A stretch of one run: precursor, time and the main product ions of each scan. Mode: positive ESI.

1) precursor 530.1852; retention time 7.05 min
m/z: 527.3281,497.2606,496.2639,495.2614,461.2991,460.2923,416.2380,415.2422,414.2410,384.2112,382.2137,204.0589,202.0636,173.0154,172.0294,171.0229,170.0354,166.0854
I: 0.28,0.24,0.40,0.32,0.27,1.00,0.26,0.28,0.77,0.35,0.46,0.31,0.79,0.22,0.24,0.27,0.21,0.34

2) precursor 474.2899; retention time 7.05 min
m/z: 472.2189,471.3106,457.2829,443.3306,438.3099,426.3239,412.7292,408.3179,388.2350,385.2892,382.9750,379.3073,370.9471,358.1942,342.2930,338.2402,330.2565,166.0893
I: 0.68,0.69,0.89,0.64,0.75,0.80,0.64,0.55,0.73,0.55,0.56,0.56,0.57,1.00,0.65,0.56,0.64,0.55

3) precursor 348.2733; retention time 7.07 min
m/z: 338.3097,331.0972,326.2410,314.1658,296.0602,284.1161,261.1939,231.0120,197.0445,176.0339,161.1282,155.0927,151.0107,137.0568,134.0539,72.0998
I: 1.00,0.62,0.92,0.72,0.75,0.68,0.70,0.67,0.75,0.98,0.80,1.00,0.63,0.82,0.67,0.63

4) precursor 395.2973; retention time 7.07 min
m/z: 393.3049,376.7110,368.2078,367.2725,346.0958,337.3002,335.2888,335.2492,296.3239,290.3388,288.1050,286.3040,283.9417,262.1146,238.0582,159.1211,144.0789,140.1023
I: 0.21,0.17,0.16,0.19,0.21,0.15,1.00,0.18,0.17,0.18,0.20,0.24,0.20,0.18,0.17,0.18,0.19,0.15

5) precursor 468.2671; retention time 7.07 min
m/z: 452.2880,442.3087,438.3484,436.2961,408.2964,370.2179,369.2492,356.1962,340.2453,339.2420,329.2574,285.2006,284.1899,227.1135,226.1273,202.1149,201.1016,137.1337
I: 0.30,0.36,0.24,0.52,0.27,0.31,0.24,0.38,0.63,1.00,0.44,0.34,0.27,0.24,0.27,0.30,0.55,0.25

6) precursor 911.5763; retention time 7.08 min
m/z: 829.8378,536.2806,478.3110,476.3125,476.2675,475.3124,474.3084,472.3400,463.3040,462.2971,461.2989,460.5121,460.2949,443.6885,425.3412,397.3340,395.3080,317.7953
I: 0.04,0.05,0.05,0.12,0.04,0.49,0.96,0.04,0.04,0.15,0.35,0.04,1.00,0.04,0.04,0.04,0.04,0.04

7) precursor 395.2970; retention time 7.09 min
m/z: 393.2925,392.1540,378.2342,368.0586,367.2792,356.2203,355.2169,351.6638,351.1714,335.2913,330.0911,315.1081,249.1336,238.0519,193.0836,181.0542,177.0200,144.0824
I: 0.54,0.34,0.30,0.42,1.00,0.36,0.38,0.41,0.37,0.93,0.34,0.37,0.34,0.38,0.37,0.33,0.31,0.33

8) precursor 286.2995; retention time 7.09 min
m/z: 284.3303,282.1602,268.3208,268.2959,255.1464,247.1222,246.1402,240.1383,224.1221,215.0543,213.1092,201.0848,171.1073,159.0557,154.0237,138.1352,109.1018,91.0584
I: 1.00,0.25,0.23,0.20,0.54,0.25,0.47,0.22,0.21,0.25,0.21,0.19,0.20,0.21,0.23,0.23,0.19,0.20

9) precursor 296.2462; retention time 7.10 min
m/z: 293.1224,280.0515,257.2527,248.1449,245.0325,243.2228,237.1225,226.9506,221.2356,214.9201,198.1073,184.1279,183.0843,171.1750,162.1908,159.0884,142.0848,113.1316
I: 0.52,0.45,0.49,0.67,0.40,0.41,0.54,0.42,0.42,0.46,0.67,0.41,0.43,0.44,0.61,0.44,1.00,0.40

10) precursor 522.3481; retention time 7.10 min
m/z: 520.2698,519.2598,496.3847,495.3807,494.3733,464.2935,446.2478,421.3306,398.2421,390.2364,366.2617,365.2563,364.2295,353.2533,307.2131,300.1695,283.1775,174.0721
I: 0.22,0.40,0.17,0.26,1.00,0.20,0.11,0.12,0.22,0.21,0.14,0.12,0.16,0.20,0.14,0.12,0.15,0.14

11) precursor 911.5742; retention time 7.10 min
m/z: 636.8885,538.5624,476.3254,476.2630,475.3104,474.3104,471.3065,464.2850,462.2942,461.2980,460.2927,460.2352,449.2458,424.3196,421.7940,411.3371,370.3644,350.2918
I: 0.03,0.03,0.04,0.04,0.33,1.00,0.03,0.03,0.10,0.34,0.97,0.03,0.03,0.03,0.03,0.03,0.03,0.04

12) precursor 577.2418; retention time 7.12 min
m/z: 575.4119,575.3641,519.2583,517.2454,507.7228,464.2221,463.2579,447.3008,301.1104,279.1002,248.0900,229.1374,202.0611,188.0726,166.0872,135.0423,134.0616,84.9855
I: 0.83,0.45,0.53,0.92,0.46,0.40,0.42,0.46,0.67,0.41,0.59,0.41,0.87,0.48,1.00,0.75,0.41,0.64

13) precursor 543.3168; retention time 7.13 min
m/z: 541.3235,511.7982,503.7486,500.3909,496.2948,476.3448,475.3029,474.3080,439.7317,430.2897,366.1751,331.0754,299.1982,253.1358,215.1128,207.1723,149.0824,136.0405
I: 0.22,0.17,0.19,0.19,0.19,0.18,0.18,0.37,0.16,1.00,0.16,0.18,0.18,0.18,0.18,0.17,0.15,0.16

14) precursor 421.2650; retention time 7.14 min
m/z: 419.2735,419.1722,412.1992,398.7152,396.2964,381.2745,377.6730,374.6778,296.0701,295.2147,293.1700,283.2108,261.7085,201.1045,192.1224,186.1397,162.1401,138.0486
I: 1.00,0.40,0.47,0.38,0.38,0.39,0.42,0.45,0.52,0.47,0.49,0.39,0.50,0.40,0.39,0.41,0.44,0.37

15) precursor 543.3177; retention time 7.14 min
m/z: 541.3925,541.3307,474.3011,462.3066,460.2881,432.3178,431.2951,430.2912,399.2691,398.2593,373.1770,312.1862,275.1276,260.0876,255.1248,249.0895,135.0418,124.1602
I: 0.14,0.16,0.30,0.10,0.16,0.10,0.29,1.00,0.17,0.17,0.14,0.13,0.12,0.10,0.12,0.12,0.11,0.11

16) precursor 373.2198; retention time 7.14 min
m/z: 371.2380,356.1000,347.2445,347.0921,294.1795,283.2108,277.2078,265.1290,224.1429,201.1214,198.9485,191.1389,190.0427,164.1077,156.1103,130.0222,121.0991,53.9536
I: 0.25,0.41,0.24,0.26,0.20,0.21,0.21,0.21,0.27,0.22,0.22,0.20,0.20,1.00,0.23,0.19,0.19,0.19

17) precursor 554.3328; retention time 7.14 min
m/z: 552.2737,551.2690,529.2871,523.2809,388.2434,382.1377,380.7307,376.1392,353.1805,327.2227,315.1927,307.1572,301.1529,245.1539,166.0917,134.0607,109.0997,79.0707
I: 0.42,1.00,0.34,0.57,0.34,0.33,0.43,0.38,0.34,0.33,0.34,0.35,0.33,0.37,0.37,0.33,0.33,0.45

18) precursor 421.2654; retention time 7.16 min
m/z: 419.2714,402.3074,397.1746,396.2951,367.2264,362.8917,362.2137,343.2282,339.1992,299.2058,297.2834,287.0988,263.1591,251.1320,181.0995,177.1311,176.1207,109.0664
I: 0.99,0.49,0.61,0.47,0.54,0.52,0.64,0.47,0.47,0.55,0.58,0.55,0.59,0.61,0.51,1.00,0.48,0.53

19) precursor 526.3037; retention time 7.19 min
m/z: 524.3787,524.2764,524.2208,523.2708,496.3745,495.3750,470.2784,461.2965,460.2935,447.2461,441.6911,436.2082,414.2392,360.2811,338.2255,314.1304,203.0623,109.1039
I: 0.10,0.12,0.08,0.19,0.07,0.16,0.11,0.19,1.00,0.07,0.08,0.11,0.11,0.09,0.07,0.08,0.07,0.07

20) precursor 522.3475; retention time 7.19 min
m/z: 520.3563,520.3137,519.2560,495.3676,494.3698,458.2448,453.3017,446.2428,425.3083,422.3276,421.3137,406.7309,385.2332,366.2574,269.0614,171.1192,170.1234,115.1003
I: 0.25,0.19,0.17,0.23,1.00,0.21,0.16,0.16,0.21,0.16,0.26,0.17,0.16,0.27,0.17,0.21,0.20,0.15

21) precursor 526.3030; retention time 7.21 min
m/z: 523.3649,514.2462,495.3759,470.2660,462.2950,461.2983,460.2931,436.3000,432.2357,357.2620,345.1982,344.1940,324.2134,322.2027,254.1436,239.1219,202.0559,48.9389
I: 0.36,0.24,0.34,0.63,0.25,0.36,1.00,0.32,0.26,0.33,0.31,0.34,0.30,0.28,0.28,0.29,0.24,0.31

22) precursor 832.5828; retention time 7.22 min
m/z: 605.3672,511.0560,462.2994,461.2948,460.2928,421.2920,411.2751,397.3149,396.3176,395.3129,393.2982,374.2471,351.0749,346.1441,335.2900,306.2202,209.1220,154.8301
I: 0.03,0.03,0.03,0.12,0.21,0.03,0.03,0.06,0.32,1.00,0.04,0.04,0.03,0.03,0.07,0.03,0.03,0.04

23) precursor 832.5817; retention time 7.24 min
m/z: 612.3298,561.2608,560.2476,500.2617,462.3385,461.2932,460.2933,421.2789,397.3165,396.3155,395.3130,381.2359,381.1699,335.2882,313.1612,226.9565,158.0134,115.0383
I: 0.05,0.05,0.06,0.05,0.05,0.11,0.24,0.08,0.05,0.35,1.00,0.06,0.05,0.10,0.06,0.06,0.06,0.05

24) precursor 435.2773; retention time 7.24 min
m/z: 411.3191,410.3169,394.2474,393.2917,353.2453,351.2786,337.2269,322.2296,295.2171,282.2083,270.1599,267.1848,255.1875,253.1685,253.1321,223.1238,213.1397,199.1247
I: 0.10,1.00,0.03,0.04,0.04,0.15,0.03,0.05,0.06,0.03,0.03,0.03,0.03,0.03,0.03,0.04,0.03,0.03

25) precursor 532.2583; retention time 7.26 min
m/z: 529.3331,516.8218,515.3423,504.2449,474.2539,473.2569,472.2577,462.2930,461.2966,438.3267,416.2309,403.2693,402.2623,374.1855,370.8323,357.2055,299.1158,253.1018
I: 0.38,0.19,0.39,0.19,0.27,0.26,1.00,0.24,0.48,0.23,0.23,0.26,0.36,0.19,0.23,0.21,0.21,0.37

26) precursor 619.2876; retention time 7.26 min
m/z: 617.4053,598.3922,583.3312,570.3168,569.3192,471.2884,448.2995,444.2735,388.2521,361.2339,336.2551,292.0437,248.0933,233.1647,220.0988,193.0092,150.0536,138.0915
I: 0.36,0.41,1.00,0.40,0.39,0.44,0.67,0.35,0.47,0.33,0.45,0.33,0.84,0.32,0.33,0.32,0.33,0.46

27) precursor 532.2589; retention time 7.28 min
m/z: 530.3382,530.1971,529.3364,517.4684,515.3369,500.2839,474.2561,473.2571,472.2582,462.2972,448.7665,436.2789,402.2902,402.2583,399.7533,395.3013,286.1557,191.1225
I: 0.46,0.13,1.00,0.11,0.14,0.12,0.47,0.46,0.87,0.14,0.10,0.28,0.12,0.15,0.11,0.14,0.11,0.11

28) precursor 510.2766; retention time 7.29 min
m/z: 508.3550,508.2656,481.2691,480.2684,479.2774,478.2712,418.2545,368.1643,272.1053,214.0800,212.0828,199.0502,194.0721,183.0380,181.0424,176.1059,156.0532,145.0647
I: 0.13,0.12,0.12,0.29,0.40,1.00,0.12,0.11,0.18,0.22,0.32,0.11,0.10,0.22,0.35,0.18,0.09,0.65

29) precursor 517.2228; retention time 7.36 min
m/z: 488.2229,482.8158,481.2685,454.3057,451.2652,430.7630,386.2648,373.6881,372.7615,369.9734,363.2443,346.2338,196.1782,195.1736,159.1258,153.0546,124.0742,120.0428
I: 0.40,0.41,0.46,0.47,0.42,0.43,0.71,0.44,0.43,0.44,0.42,0.60,0.66,0.56,0.47,0.43,1.00,0.55

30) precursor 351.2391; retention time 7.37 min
m/z: 349.1799,330.0907,309.2007,306.0767,292.6827,292.1966,291.1948,273.1885,245.1948,223.1278,222.9703,221.1140,175.1159,155.0180,153.0864,151.0764,131.0863,107.0890
I: 0.08,0.08,0.09,0.06,0.07,0.22,1.00,0.08,0.07,0.19,0.06,0.11,0.06,0.06,0.07,0.07,0.06,0.08

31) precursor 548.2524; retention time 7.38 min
m/z: 546.2918,432.2350,410.3162,379.2603,276.9229,270.1002,257.1089,249.1020,248.0872,220.9454,214.9783,177.0146,166.0851,164.1092,161.0547,153.0643,112.9411,109.0664
I: 0.50,0.41,0.66,0.41,0.52,0.41,0.47,0.41,1.00,0.43,0.40,0.49,0.71,0.47,0.41,0.53,0.44,0.45

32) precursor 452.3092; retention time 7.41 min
m/z: 426.3344,425.3344,424.3310,366.2992,365.2945,353.2404,352.2891,337.2292,320.2228,307.2104,296.2227,295.2149,282.2078,270.1616,239.1561,199.1196,184.1036,171.0928
I: 0.09,0.23,1.00,0.17,0.30,0.08,0.11,0.10,0.08,0.13,0.09,0.24,0.17,0.08,0.08,0.08,0.08,0.08

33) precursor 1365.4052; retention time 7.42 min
m/z: 698.2335,697.2274,696.2260,695.2233,694.2276,693.2254,677.2133,675.2156,655.2219
I: 0.02,0.07,0.29,1.00,0.32,0.88,0.03,0.05,0.03

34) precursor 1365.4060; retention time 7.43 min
m/z: 698.2236,697.9054,697.2255,696.3706,696.2268,695.2239,695.0483,694.2267,693.2249,678.2078,677.2134,676.2197,675.2161,605.2158,577.6166,522.8704,517.1778,442.2271
I: 0.03,0.03,0.13,0.03,0.48,1.00,0.03,0.40,0.96,0.03,0.06,0.03,0.09,0.03,0.02,0.03,0.03,0.03

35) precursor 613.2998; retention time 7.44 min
m/z: 611.3511,555.3072,554.3016,553.3058,503.2782,502.2721,501.2809,500.2770,468.2538,443.2447,440.2563,408.2266,298.1217,293.0412,204.0625,202.0618,171.0220,170.0378
I: 0.09,0.26,0.18,0.49,0.17,0.23,0.23,1.00,0.11,0.11,0.21,0.25,0.11,0.11,0.17,0.80,0.19,0.09

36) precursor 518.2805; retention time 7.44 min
m/z: 507.4848,481.2617,394.1988,386.2660,368.7124,358.2722,355.0913,350.2664,326.1335,281.1220,263.1695,261.0883,258.1892,250.0773,228.1146,209.0905,206.0941,195.1768
I: 0.46,0.62,0.50,1.00,0.49,0.55,0.76,0.44,0.53,0.50,0.45,0.89,0.47,0.43,0.52,0.46,0.49,0.98

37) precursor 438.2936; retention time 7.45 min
m/z: 436.2992,412.3230,411.3211,410.3185,409.3046,408.3003,392.3017,354.2161,353.2484,351.2801,339.2766,339.2447,322.2263,321.2303,295.2184,270.1572,213.1398,199.1216
I: 0.03,0.07,0.28,1.00,0.03,0.05,0.02,0.07,0.03,0.09,0.02,0.02,0.02,0.02,0.06,0.03,0.03,0.03

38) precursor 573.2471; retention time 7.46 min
m/z: 540.3151,539.3118,537.2929,523.2856,486.2427,260.1291,248.0903,247.1039,229.1069,228.1023,220.0979,202.0487,193.0055,166.0878,143.1417,138.0930,137.0592,135.0443
I: 0.20,0.21,0.43,0.20,0.23,0.60,1.00,0.25,0.26,0.34,0.44,0.23,0.34,0.39,0.37,0.37,0.23,0.62

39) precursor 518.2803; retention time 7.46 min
m/z: 513.5019,502.3190,491.7525,444.8339,388.2784,387.2705,386.2663,358.2746,329.2207,275.1885,269.1629,262.0922,261.0884,233.0894,207.9179,195.1741,164.1112,158.0736
I: 0.37,0.41,0.44,0.39,0.49,0.48,0.98,0.74,0.35,0.46,0.42,0.49,0.89,1.00,0.37,0.83,0.59,0.42

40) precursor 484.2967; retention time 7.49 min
m/z: 456.3197,454.2484,452.2874,434.2830,416.2317,408.2904,398.2937,397.2849,366.2646,365.2569,282.1632,281.0612,272.1167,214.1386,211.1178,188.0969,164.1053,113.8544
I: 1.00,0.27,0.30,0.28,0.37,0.31,0.23,0.83,0.37,0.29,0.29,0.23,0.38,0.29,0.23,0.22,0.28,0.23

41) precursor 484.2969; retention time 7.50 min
m/z: 457.3202,456.3212,452.2541,437.2928,436.2936,434.2791,424.2954,399.2808,397.2845,365.2630,353.2184,350.2271,328.2419,327.2367,283.1848,257.1641,210.1115,164.1033
I: 0.19,1.00,0.18,0.11,0.13,0.12,0.15,0.12,0.16,0.13,0.14,0.13,0.14,0.16,0.11,0.11,0.14,0.18

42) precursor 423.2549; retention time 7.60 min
m/z: 421.2843,420.2324,406.7748,374.1811,363.3584,363.2501,342.2890,341.2993,322.2276,303.2276,288.9223,288.1656,286.1354,207.1120,164.1049,161.8767,111.1128,95.0873
I: 0.81,0.31,0.29,0.29,0.26,0.92,0.27,0.27,0.34,1.00,0.40,0.26,0.26,0.39,0.26,0.29,0.28,0.26

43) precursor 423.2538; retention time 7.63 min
m/z: 421.2892,399.7372,394.2771,389.2156,381.2979,363.2551,308.9142,306.1188,303.2281,296.1318,295.1566,288.9207,284.1091,274.8471,264.1288,249.0896,185.0986,164.1023
I: 0.78,0.91,1.00,0.56,0.56,0.63,0.58,0.64,0.95,0.60,0.74,0.91,1.00,0.59,0.76,0.67,0.59,0.62

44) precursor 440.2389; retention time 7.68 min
m/z: 438.3106,437.2982,412.3174,411.3203,410.3166,354.7345,354.2327,353.2595,352.2781,351.2784,321.2314,274.1910,269.2001,202.0639,200.1282,199.1241,148.9778,135.0511
I: 0.32,0.16,0.18,0.16,1.00,0.09,0.10,0.12,0.09,0.27,0.12,0.09,0.14,0.11,0.14,0.24,0.09,0.09

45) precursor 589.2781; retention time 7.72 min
m/z: 587.2849,554.3234,553.3254,539.3113,531.3359,476.2525,440.2718,293.1485,264.1135,263.1115,262.1080,250.1045,248.0932,180.1020,166.0858,149.0609,139.0740,137.0589
I: 0.40,0.08,0.22,0.07,0.06,0.08,0.06,0.07,0.06,0.18,1.00,0.06,0.08,0.28,0.10,0.20,0.07,0.07

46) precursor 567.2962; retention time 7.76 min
m/z: 457.2697,456.2689,455.2751,454.2720,424.2465,423.2537,422.2411,299.0848,269.0701,238.2162,217.0828,216.0771,214.0605,187.0297,185.0350,180.1008,156.0200,121.0658
I: 0.09,0.20,0.35,1.00,0.11,0.14,0.18,0.09,0.16,0.10,0.09,0.13,0.11,0.13,0.24,0.12,0.18,0.10

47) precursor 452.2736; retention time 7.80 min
m/z: 450.3177,449.3116,424.2938,408.2741,407.2697,390.2622,389.2587,380.2773,379.2740,361.2634,316.1657,271.1456,269.1272,253.1329,243.1475,226.1422,225.1382,201.1032
I: 0.27,0.39,0.12,0.36,1.00,0.11,0.40,0.10,0.19,0.10,0.50,0.42,0.08,0.59,0.14,0.08,0.13,0.10

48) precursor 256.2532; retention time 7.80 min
m/z: 241.0982,238.2483,224.2054,207.1778,185.2258,185.0498,179.9178,172.1678,158.1108,155.8890,151.1083,143.1097,142.9193,110.0308,106.9876,95.0823,91.9722
I: 0.52,0.78,0.61,0.55,0.51,0.71,1.00,0.57,0.54,0.71,0.75,0.59,0.58,0.52,0.77,0.58,0.65

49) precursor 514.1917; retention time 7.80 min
m/z: 512.3279,481.2679,441.2389,440.2821,421.7487,398.1152,379.2641,346.2396,315.1891,303.1938,301.1193,248.0936,247.1073,220.0963,167.0898,166.0867,153.0535,138.0894
I: 0.22,0.36,0.17,0.19,0.19,0.17,0.17,0.26,0.19,0.18,0.27,0.27,0.17,0.39,0.30,1.00,0.23,0.42

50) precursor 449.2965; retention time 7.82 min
m/z: 424.3358,424.2961,408.2749,407.2700,389.2566,379.2757,352.2185,316.1667,271.1434,269.1278,254.1361,253.1334,241.1354,239.1198,237.1353,225.1395,201.1025,137.1329
I: 0.25,0.20,0.15,1.00,0.51,0.16,0.15,0.39,0.39,0.16,0.18,0.43,0.13,0.18,0.16,0.21,0.21,0.16

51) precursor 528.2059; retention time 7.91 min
m/z: 526.3222,510.2126,476.1879,460.2892,453.1746,440.1486,439.1408,430.1779,412.1329,412.1173,398.1444,394.0951,372.1472,338.3239,326.8987,319.1622,306.1569,267.0963
I: 1.00,0.12,0.07,0.11,0.08,0.08,0.10,0.08,0.07,0.09,0.07,0.09,0.08,0.07,0.07,0.08,0.07,0.06

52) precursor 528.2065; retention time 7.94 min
m/z: 526.3232,526.2571,499.3422,496.1893,482.2320,461.2950,460.2873,439.1364,437.1605,427.1553,403.6617,397.1349,357.1257,265.1256,259.1775,201.1693,152.0663,147.0818
I: 1.00,0.16,0.09,0.08,0.08,0.08,0.10,0.10,0.09,0.08,0.09,0.09,0.08,0.09,0.08,0.09,0.12,0.09

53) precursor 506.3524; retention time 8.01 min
m/z: 504.3163,488.3158,479.3831,478.3802,476.3277,438.3005,437.3017,406.3340,405.3181,405.2899,374.2350,347.2449,346.2364,339.2071,304.9921,301.1785,267.1856,164.1081
I: 0.12,0.11,0.63,1.00,0.13,0.19,0.30,0.13,0.17,0.13,0.34,0.12,0.16,0.22,0.11,0.15,0.21,0.20

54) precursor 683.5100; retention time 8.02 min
m/z: 681.4709,679.9522,652.3657,636.1559,617.3093,616.4048,609.8214,521.8422,513.3124,458.2815,356.2433,354.2717,353.2658,342.1827,288.9333,285.0898,265.9694,228.1475
I: 0.10,0.10,0.09,0.08,0.08,0.09,0.08,0.09,0.10,0.08,0.11,0.26,1.00,0.08,0.09,0.09,0.10,0.08

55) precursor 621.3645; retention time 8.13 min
m/z: 619.4860,619.4280,619.2957,618.2972,617.3399,571.3906,562.3406,527.0552,515.7855,514.7510,372.2540,356.9243,339.2068,288.9314,281.1916,267.1745,248.0479,226.9483
I: 0.50,1.00,0.67,0.73,0.52,0.46,0.48,0.49,0.45,0.50,0.48,0.50,0.53,0.54,0.50,0.53,0.47,0.55

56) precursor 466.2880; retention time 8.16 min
m/z: 464.2755,439.3095,438.3143,424.2898,379.2726,370.2159,368.2809,367.2729,357.2150,349.2220,330.1825,324.2130,307.1852,267.1479,263.1561,263.1141,255.1480,241.1341
I: 0.35,0.83,1.00,0.24,0.77,0.47,0.25,0.26,0.25,0.32,0.66,0.27,0.27,0.25,0.28,0.30,0.28,0.31

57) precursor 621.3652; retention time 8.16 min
m/z: 619.4485,619.3927,619.3021,618.3869,601.4214,533.3699,524.2993,490.8430,468.3150,385.2524,378.1606,375.2289,289.1326,275.2102,268.1396,247.1429,224.1638,109.0706
I: 0.89,0.98,0.98,0.94,0.85,0.78,0.72,0.71,0.74,0.83,0.75,0.78,0.71,0.75,1.00,0.72,0.80,0.83

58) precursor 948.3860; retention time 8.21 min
m/z: 946.5134,944.9734,933.4118,930.4164,904.4081,886.4234,849.3536,848.3412,835.7604,763.9109,747.3268,674.2929,623.4019,531.2530,420.8800,374.2332,302.1755,226.9516
I: 0.47,0.39,0.42,1.00,0.42,0.76,0.40,0.60,0.42,0.39,0.59,0.52,0.38,0.38,0.37,0.43,0.38,0.47

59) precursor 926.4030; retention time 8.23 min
m/z: 923.0035,922.0135,909.4356,908.4246,880.4564,876.4112,794.3274,757.2767,707.3322,663.3412,657.2900,555.2252,553.2275,523.1943,458.1696,456.2440,362.9273,239.0486
I: 0.58,1.00,0.76,0.74,0.33,0.53,0.41,0.35,0.46,0.39,0.34,0.36,0.44,0.43,0.43,0.33,0.33,0.34

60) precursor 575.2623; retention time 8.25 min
m/z: 573.3987,572.2723,539.3154,533.6520,466.2742,461.2651,448.1567,404.2809,379.2810,279.1354,248.0904,220.2221,202.0630,188.0641,166.0841,159.0261,138.0921,135.0436
I: 0.57,0.40,0.40,0.43,0.75,0.42,0.31,0.47,0.32,0.32,0.44,0.36,0.52,0.39,1.00,0.35,0.88,0.71

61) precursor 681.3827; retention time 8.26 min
m/z: 650.3774,621.3829,604.3774,603.3831,589.3502,528.3108,467.2992,405.2643,359.1987,343.1632,292.1463,263.1924,249.1750,216.1010,195.1138,189.0870,182.0496,173.1156
I: 0.31,0.72,0.39,0.36,1.00,0.49,0.52,0.33,0.29,0.30,0.35,0.31,0.30,0.34,0.36,0.33,0.31,0.29

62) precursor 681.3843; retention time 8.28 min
m/z: 679.4343,678.4090,663.4040,622.3956,621.3920,605.3710,604.3895,603.3784,529.3330,528.3124,527.3088,468.2905,467.2909,449.2817,377.2058,247.1267,209.1262,171.1180
I: 0.19,0.29,0.20,0.20,0.58,0.24,0.33,1.00,0.22,0.24,0.62,0.20,0.55,0.37,0.21,0.23,0.21,0.20

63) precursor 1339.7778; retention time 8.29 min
m/z: 684.4194,683.4174,682.4150,681.4122,527.3116,226.9495
I: 0.04,0.14,0.49,1.00,0.05,0.03

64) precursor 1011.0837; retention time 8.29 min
m/z: 1009.5511,686.2980,684.4110,683.9161,683.4193,682.9185,682.4140,681.9116,681.4129,680.6790,679.9730,678.4075,659.4279,655.5873,622.3780,603.3680,300.1975,150.0950
I: 0.03,0.03,0.04,0.02,0.08,0.08,0.51,0.42,1.00,0.02,0.03,0.02,0.03,0.02,0.04,0.03,0.02,0.02

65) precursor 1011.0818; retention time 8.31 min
m/z: 708.2530,689.3964,684.4227,683.4137,682.9188,682.4119,681.9099,681.4112,678.9156,659.4298,622.3730,569.3572,351.2875,348.2838,331.1844,288.9310,288.9123,226.9508
I: 0.05,0.05,0.05,0.11,0.06,0.54,0.35,1.00,0.05,0.06,0.05,0.05,0.04,0.05,0.05,0.05,0.05,0.04

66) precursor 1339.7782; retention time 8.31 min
m/z: 684.4303,683.4174,682.4143,681.7074,681.4099,681.3281,226.9527
I: 0.03,0.10,0.49,0.02,1.00,0.02,0.02

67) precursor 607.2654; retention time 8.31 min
m/z: 605.4167,604.4236,603.4180,593.6097,571.3123,568.3463,411.3559,333.0558,317.1927,263.3018,239.1589,226.9497,216.0714,199.0836,153.0586,152.0691,135.0439,124.0768
I: 0.73,0.72,0.98,0.59,0.92,0.53,0.57,0.53,0.58,0.60,0.62,0.80,0.59,0.56,0.58,1.00,0.95,0.52

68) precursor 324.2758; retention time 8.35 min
m/z: 303.2401,286.3094,285.2854,283.0277,278.2171,239.0855,228.9965,213.1274,209.1253,207.8753,199.1626,189.1555,142.0865,139.0752,126.0617,109.1043,97.0940,88.9123
I: 0.15,0.13,0.16,0.13,0.13,0.14,0.14,0.14,0.16,0.16,0.13,0.12,1.00,0.19,0.14,0.14,0.18,0.14

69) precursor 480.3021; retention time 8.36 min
m/z: 454.3573,454.3290,453.3295,452.3287,435.2819,434.2920,417.2812,381.2397,366.2505,350.2301,344.2009,321.1966,297.1392,268.1378,256.1157,255.1152,253.1389,243.1446
I: 0.16,0.18,0.36,1.00,0.11,0.15,0.13,0.22,0.19,0.12,0.12,0.12,0.14,0.14,0.12,0.11,0.11,0.13

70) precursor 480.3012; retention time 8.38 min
m/z: 462.3145,454.3320,453.3301,452.3287,435.3074,434.3122,434.2791,407.2714,381.2755,349.2262,344.1977,337.1933,336.2112,335.2150,321.1973,297.1477,255.1115,213.1012
I: 0.12,0.09,0.42,1.00,0.09,0.12,0.09,0.12,0.07,0.10,0.12,0.09,0.10,0.07,0.09,0.11,0.10,0.06

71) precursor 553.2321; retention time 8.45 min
m/z: 551.3487,551.2626,508.0740,471.2975,470.2974,443.3044,442.3062,369.2532,365.2626,351.2455,323.2186,311.2140,299.1783,288.9227,255.1495,227.1200,220.9374,93.0617
I: 0.19,0.19,0.17,0.22,0.39,0.18,1.00,0.24,0.17,0.23,0.17,0.41,0.28,0.17,0.17,0.21,0.18,0.17

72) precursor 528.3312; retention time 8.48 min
m/z: 526.3194,525.2886,524.2872,511.4303,467.7502,441.0064,407.3140,393.2594,374.1129,366.2521,325.2289,274.1918,258.1479,243.2080,211.1244,189.1034,183.2114,164.1054
I: 1.00,0.54,0.38,0.43,0.44,0.42,0.41,0.44,0.40,0.53,0.43,0.46,0.47,0.39,0.38,0.40,0.51,0.38

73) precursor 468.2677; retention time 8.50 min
m/z: 466.5330,444.3308,442.3028,438.3206,438.2920,398.2555,351.2580,337.1875,333.2487,329.2933,329.2102,310.1374,309.1494,270.1632,233.1103,202.0669,180.9797,166.0896
I: 1.00,0.08,0.08,0.08,0.09,0.09,0.08,0.10,0.10,0.10,0.08,0.10,0.08,0.07,0.08,0.09,0.08,0.08

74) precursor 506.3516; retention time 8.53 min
m/z: 479.3799,478.3796,461.3379,437.3011,436.2926,419.3361,405.3173,390.2947,375.2331,374.2322,366.2538,363.2521,350.2726,348.2480,347.2404,346.2392,338.2666,164.1072
I: 0.64,1.00,0.11,0.24,0.17,0.13,0.17,0.11,0.11,0.61,0.11,0.10,0.15,0.14,0.13,0.40,0.11,0.29

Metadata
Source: Cyanobacteria
Mass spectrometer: maXis
Preparation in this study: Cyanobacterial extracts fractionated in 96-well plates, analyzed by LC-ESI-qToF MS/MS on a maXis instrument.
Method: LC-ESI-qToF MS/MS, maXis
Study: Cyanobacteria
Repository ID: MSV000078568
